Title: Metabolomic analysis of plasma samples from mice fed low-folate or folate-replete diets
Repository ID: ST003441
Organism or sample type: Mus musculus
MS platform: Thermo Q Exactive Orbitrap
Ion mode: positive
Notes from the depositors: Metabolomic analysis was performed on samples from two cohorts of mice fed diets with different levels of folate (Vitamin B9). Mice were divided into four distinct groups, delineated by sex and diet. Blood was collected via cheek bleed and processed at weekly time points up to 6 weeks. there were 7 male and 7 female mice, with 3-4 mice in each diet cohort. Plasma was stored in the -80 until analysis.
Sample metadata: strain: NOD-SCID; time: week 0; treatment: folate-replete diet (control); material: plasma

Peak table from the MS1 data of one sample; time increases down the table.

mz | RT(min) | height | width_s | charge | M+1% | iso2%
1072.878 | 27.57 | 1.2e5 | 2 | - | - | -
1070.267 | 27.58 | 1.2e5 | 2 | - | - | -
1075.529 | 27.58 | 8.7e4 | 2 | - | - | -
1079.589 | 27.58 | 8.4e4 | 2 | - | - | -
1058.318 | 27.58 | 7.9e4 | 1 | - | - | -
1054.586 | 27.58 | 7.6e4 | 2 | - | - | -
1074.194 | 27.59 | 1.0e5 | 2 | 2 | 66 | -
1070.988 | 27.59 | 7.7e4 | 3 | - | - | -
1041.839 | 27.60 | 1.1e5 | 1 | - | - | -
1068.538 | 27.60 | 1.0e5 | 2 | - | - | -
1051.790 | 27.60 | 7.3e4 | 2 | - | - | -
1091.280 | 27.60 | 1.2e5 | 3 | 2 | 92 | -
1091.652 | 27.60 | 1.1e5 | 2 | 2 | 75 | -
1083.526 | 27.61 | 1.1e5 | 2 | - | - | -
1098.487 | 27.61 | 9.0e4 | 2 | - | - | -
1089.279 | 27.61 | 1.3e5 | 3 | - | - | -
1041.953 | 27.61 | 9.8e4 | 4 | - | - | -
1022.919 | 27.61 | 8.7e4 | 1 | - | - | -
1043.157 | 27.61 | 1.0e5 | 3 | - | - | -
1091.908 | 27.61 | 1.0e5 | 7 | - | - | -
1043.676 | 27.61 | 9.7e4 | 1 | - | - | -
1015.488 | 27.61 | 9.3e4 | 3 | - | - | -
1098.229 | 27.61 | 8.7e4 | 2 | - | - | -
1073.209 | 27.62 | 9.9e4 | 2 | - | - | -
1020.279 | 27.62 | 8.9e4 | 2 | - | - | -
1038.942 | 27.62 | 8.6e4 | 3 | - | - | -
1035.325 | 27.63 | 1.2e5 | 2 | - | - | -
1092.537 | 27.63 | 9.3e4 | 3 | - | - | -
1091.404 | 27.63 | 8.6e4 | 2 | - | - | -
1029.401 | 27.63 | 1.2e5 | 1 | - | - | -
1019.804 | 27.63 | 7.7e4 | 2 | - | - | -
1082.778 | 27.64 | 8.8e4 | 3 | - | - | -
1089.775 | 27.64 | 1.1e5 | 7 | - | - | -
1089.527 | 27.65 | 2.3e5 | 1 | - | - | -
1089.656 | 27.65 | 1.2e5 | 3 | - | - | -
1064.056 | 27.65 | 1.1e5 | 1 | - | - | -
1035.242 | 27.65 | 1.1e5 | 2 | - | - | -
1011.912 | 27.65 | 7.7e4 | 2 | - | - | -
1089.906 | 27.65 | 8.0e4 | 4 | - | - | -
1089.407 | 27.65 | 1.3e5 | 3 | - | - | -
1089.275 | 27.66 | 9.3e4 | 1 | - | - | -
1082.468 | 27.66 | 8.5e4 | 2 | - | - | -
1074.858 | 27.67 | 9.6e4 | 2 | - | - | -
1092.154 | 27.68 | 9.1e4 | 3 | - | - | -
1071.191 | 27.68 | 8.1e4 | 2 | - | - | -
1091.787 | 27.69 | 8.8e4 | 1 | - | - | -
1063.056 | 27.70 | 8.1e4 | 3 | - | - | -
1091.913 | 27.72 | 9.9e4 | 1 | - | - | -
1044.792 | 27.74 | 8.0e4 | 2 | - | - | -
